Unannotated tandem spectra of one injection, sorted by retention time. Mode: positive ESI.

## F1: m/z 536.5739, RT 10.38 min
155.099:9 184.889:8 200.950:9 204.861:9 268.274:8 284.298:14 307.794:8 330.902:9 420.756:9 454.784:13 471.401:8 483.508:8 492.524:9 497.361:8 520.564:10 533.876:8 534.598:8 536.574:100

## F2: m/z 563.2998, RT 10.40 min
158.961:4 226.951:10 288.917:4 362.926:6 430.912:7 433.204:4 433.244:3 435.249:5 436.259:4 447.216:7 460.225:3 461.238:7 535.279:11 535.288:7 536.275:4 536.305:6 561.382:4 563.300:100

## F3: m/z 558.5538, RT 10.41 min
158.972:26 220.941:30 226.953:29 263.119:27 302.895:28 352.796:26 362.941:26 369.993:27 447.211:100 461.235:56 462.241:30 482.009:30 535.276:34 535.312:41 550.261:27 555.429:37 556.845:48 558.558:48

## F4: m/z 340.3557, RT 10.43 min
95.085:6 139.150:8 163.140:6 181.168:7 190.910:5 223.207:7 226.224:6 230.900:6 233.225:6 282.268:5 301.152:6 304.303:5 313.220:6 321.315:16 333.787:5 338.345:24 340.356:100

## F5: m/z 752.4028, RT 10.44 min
124.044:10 190.119:9 216.919:9 226.951:11 265.290:9 306.891:9 307.128:11 389.854:9 414.263:13 578.142:9 665.440:9 693.347:11 709.382:100 710.384:56 711.375:67 712.384:24 713.443:11 750.485:18

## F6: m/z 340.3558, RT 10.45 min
100.119:5 107.089:5 139.120:5 153.130:5 163.147:5 184.167:4 190.896:4 237.227:5 240.234:5 242.138:4 242.246:5 303.293:4 305.321:5 320.045:4 321.308:7 322.317:7 338.343:12 340.356:100

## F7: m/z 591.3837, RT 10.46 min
149.061:5 165.055:5 167.075:4 184.887:9 186.889:5 193.046:4 269.747:5 335.221:4 388.201:4 405.190:5 419.236:6 479.261:18 480.267:5 503.240:11 504.221:5 588.431:7 589.390:9 591.386:100

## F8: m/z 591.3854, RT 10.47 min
149.067:3 184.890:6 193.048:5 213.077:7 229.069:3 252.879:4 320.863:4 369.160:5 405.195:4 419.243:3 459.321:4 479.263:5 480.261:4 481.278:7 535.320:4 549.282:3 551.462:3 591.387:100

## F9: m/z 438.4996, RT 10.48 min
152.127:9 214.268:7 218.917:6 243.285:9 267.714:6 324.920:7 337.828:9 338.333:6 371.156:7 372.171:9 381.299:7 397.729:7 401.401:9 424.144:7 436.194:7 438.505:100

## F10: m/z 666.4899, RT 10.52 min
53.045:9 158.968:21 226.952:18 228.164:9 275.133:9 294.887:8 301.721:9 309.301:9 311.304:15 362.933:13 388.899:8 430.913:21 432.915:9 440.250:8 600.159:8 646.360:10 662.956:8 666.491:100

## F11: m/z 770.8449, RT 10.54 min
148.986:13 203.090:11 207.112:10 226.951:100 249.178:11 292.994:10 305.143:12 335.206:11 356.140:11 430.910:35 498.903:15 519.298:18 523.607:12 566.893:10 634.880:21 634.981:11 662.285:12 767.499:15

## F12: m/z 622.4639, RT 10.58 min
158.965:6 236.167:6 288.951:5 289.133:6 311.302:5 312.333:6 341.360:5 370.262:6 399.967:5 434.876:5 438.912:6 498.903:5 520.365:7 559.290:7 619.777:5 620.449:9 620.565:6 622.466:100

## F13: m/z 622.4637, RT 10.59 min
156.082:3 188.063:3 198.144:4 226.956:5 261.136:4 268.852:3 284.811:3 311.288:6 375.265:4 375.863:3 413.267:4 472.769:3 477.515:4 488.869:4 504.360:4 547.399:4 620.444:5 622.468:100

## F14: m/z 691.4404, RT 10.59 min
158.961:11 189.089:10 205.086:16 216.927:8 226.949:15 251.092:43 252.091:10 261.115:10 325.159:9 519.288:20 520.301:9 579.381:13 631.430:12 632.442:12 688.459:14 688.493:11 689.490:10 691.438:100

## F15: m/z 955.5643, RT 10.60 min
146.114:3 226.953:6 276.139:4 301.169:3 303.127:4 307.111:3 324.203:3 338.915:4 389.147:3 417.290:4 418.796:4 494.570:4 524.825:4 550.766:4 730.330:4 937.416:5 952.386:3 955.570:100

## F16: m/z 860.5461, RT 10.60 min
163.111:26 360.179:16 415.174:73 416.178:16 471.238:85 472.241:27 527.300:41 528.306:16 563.225:27 637.308:21 693.361:48 694.367:31 731.419:25 749.427:30 750.431:29 800.508:23 858.537:29 860.552:100

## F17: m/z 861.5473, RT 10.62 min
415.177:87 416.181:27 471.238:90 472.251:16 473.248:18 527.300:100 528.305:48 637.300:37 693.366:75 694.366:29 695.374:17 731.415:24 749.426:67 750.432:44 800.526:22 858.526:30 859.534:34 861.557:46

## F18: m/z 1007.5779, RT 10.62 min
345.121:2 365.129:2 409.195:2 414.320:3 434.367:2 449.242:2 563.341:2 772.587:2 928.722:2 938.677:2 939.177:2 939.598:100 939.885:2 940.600:71 941.602:19 942.614:8 972.980:2 1007.581:34

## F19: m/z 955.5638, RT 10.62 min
338.234:8 349.122:8 400.210:7 406.181:8 432.283:8 482.788:7 611.255:7 643.496:8 645.486:9 674.462:12 705.475:11 737.901:7 899.455:9 899.608:18 945.813:9 953.569:9 953.663:20 955.574:100

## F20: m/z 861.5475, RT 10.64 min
415.176:67 416.178:25 471.236:77 472.238:32 527.300:100 528.300:64 581.244:31 583.357:24 637.297:65 638.302:25 693.363:72 694.366:27 731.411:38 749.424:75 750.429:38 858.528:36 859.547:23 861.554:71

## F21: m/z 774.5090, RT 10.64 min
226.954:13 249.113:9 259.096:8 277.107:11 288.158:11 295.120:28 306.171:8 334.166:11 519.292:9 600.347:9 602.367:11 658.427:8 712.463:14 714.491:16 715.488:18 772.495:39 772.575:8 774.510:100

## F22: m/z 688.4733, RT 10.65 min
161.094:9 177.088:9 205.087:37 233.081:27 251.091:100 269.103:13 325.165:10 347.149:8 407.169:15 519.289:32 520.301:11 576.345:11 577.361:9 579.316:17 631.417:30 632.423:16 686.456:33 688.473:73

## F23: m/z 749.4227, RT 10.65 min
162.979:9 184.962:9 226.950:11 267.124:9 352.166:9 370.127:11 374.170:13 437.245:9 653.320:9 693.347:12 708.358:10 709.379:100 710.386:22 711.376:65 712.370:13 719.531:10 745.492:10 746.845:12

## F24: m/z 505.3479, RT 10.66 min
163.147:10 184.884:11 203.133:11 226.259:11 252.873:11 268.300:10 280.068:11 388.838:13 466.892:11 479.765:12 487.769:34 488.261:11 488.781:10 502.497:12 503.349:27 503.416:11 503.809:12 505.351:100

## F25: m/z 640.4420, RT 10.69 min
244.998:6 253.171:6 269.168:6 282.896:6 284.243:6 284.269:6 301.220:6 306.889:6 308.899:7 311.300:6 363.927:6 371.173:6 385.278:6 410.850:6 421.247:6 637.435:11 637.963:11 640.443:100

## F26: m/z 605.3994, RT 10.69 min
133.069:5 150.091:5 179.072:6 187.068:5 223.094:5 309.147:5 322.159:6 336.927:6 339.069:5 381.151:6 433.232:6 493.268:13 494.272:8 546.383:5 572.427:6 603.413:15 603.827:5 605.400:100

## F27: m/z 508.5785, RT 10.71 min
220.184:3 223.109:3 252.874:2 256.255:4 259.304:2 270.314:3 301.179:4 326.216:2 396.258:2 439.158:3 476.180:3 483.929:3 487.266:4 487.772:3 488.274:3 489.257:3 506.354:3 508.580:100

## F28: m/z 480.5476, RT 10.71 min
158.960:3 160.108:5 215.976:4 254.294:5 256.305:6 276.158:5 342.957:4 361.305:4 369.209:3 372.451:4 418.889:4 441.288:13 441.354:5 442.295:5 471.890:4 478.293:4 478.328:4 480.549:100

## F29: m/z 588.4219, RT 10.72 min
123.042:44 137.059:43 193.046:61 207.066:56 228.089:53 247.096:50 283.142:46 287.153:43 307.113:69 320.856:62 333.082:51 390.255:86 419.246:100 454.844:47 478.763:47 509.499:49 553.389:45 576.707:58

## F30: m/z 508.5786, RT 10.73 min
158.963:2 166.086:2 226.946:3 256.261:2 270.305:2 306.893:5 336.116:2 361.373:2 405.302:2 439.155:2 441.292:2 441.341:2 454.721:2 487.763:2 488.760:2 506.356:2 506.561:3 508.579:100

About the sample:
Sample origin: Cyanobacteria
Instrument: maXis
Preparation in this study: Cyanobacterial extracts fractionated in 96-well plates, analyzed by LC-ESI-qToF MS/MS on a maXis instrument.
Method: LC-ESI-qToF MS/MS, maXis
Study: Cyanobacteria
Repository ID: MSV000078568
